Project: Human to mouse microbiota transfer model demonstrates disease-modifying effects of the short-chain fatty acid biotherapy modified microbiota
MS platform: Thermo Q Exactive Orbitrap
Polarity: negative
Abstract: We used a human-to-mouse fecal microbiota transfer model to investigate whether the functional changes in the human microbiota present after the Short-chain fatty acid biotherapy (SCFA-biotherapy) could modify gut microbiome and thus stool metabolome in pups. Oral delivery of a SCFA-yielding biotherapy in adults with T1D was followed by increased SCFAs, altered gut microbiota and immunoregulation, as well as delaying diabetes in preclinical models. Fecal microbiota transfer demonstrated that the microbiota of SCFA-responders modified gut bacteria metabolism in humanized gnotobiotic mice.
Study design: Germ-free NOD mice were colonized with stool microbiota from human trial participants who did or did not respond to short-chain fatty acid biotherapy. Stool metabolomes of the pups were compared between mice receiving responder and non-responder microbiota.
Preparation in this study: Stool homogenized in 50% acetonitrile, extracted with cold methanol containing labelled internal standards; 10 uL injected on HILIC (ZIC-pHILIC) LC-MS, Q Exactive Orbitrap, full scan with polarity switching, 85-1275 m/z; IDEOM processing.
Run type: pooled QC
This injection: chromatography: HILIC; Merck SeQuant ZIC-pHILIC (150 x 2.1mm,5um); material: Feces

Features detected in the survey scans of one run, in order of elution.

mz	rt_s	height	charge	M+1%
249.9794	957	4.8e4	-	-
181.9589	957	4.5e4	-	-
189.0127	958	2.4e5	-	-
159.9927	958	1.5e5	-	-
188.0174	958	1.4e5	1	14
144.0151	958	1.2e5	-	-
278.0014	958	9.5e4	-	-
355.9434	958	5.2e4	-	-
341.1084	959	1.9e5	1	15
166.9835	959	1.9e5	-	-
556.3705	959	5.0e4	-	-
198.0535	960	6.1e4	-	-
104.0483	960	4.5e4	-	-
322.0441	961	1.4e5	-	-
100.9736	962	5.5e4	-	-
94.9696	962	4.5e4	-	-
146.9658	963	1.6e5	-	-
317.1461	963	6.4e4	-	-
361.0213	964	7.2e4	-	-
237.0912	964	2.5e5	1	11
158.5268	964	6.6e4	-	-
355.0055	964	4.4e4	-	-
358.1253	965	8.6e4	-	-
170.0222	965	5.3e4	-	-
540.2049	965	4.5e4	-	-
339.0399	966	2.6e5	1	11
367.9050	966	5.9e4	-	-
140.0224	966	5.2e4	-	-
473.8684	966	4.9e4	-	-
161.9936	967	3.3e5	-	-
197.0218	967	1.8e5	-	-
179.9917	967	1.8e5	1	16
298.9701	967	1.3e5	-	-
219.9841	967	9.5e4	-	-
217.9600	967	5.8e4	-	-
341.9244	967	4.8e4	-	-
201.9861	968	2.8e5	-	-
223.9938	968	2.1e5	-	-
267.9579	968	1.7e5	-	-
415.1233	968	1.2e5	-	-
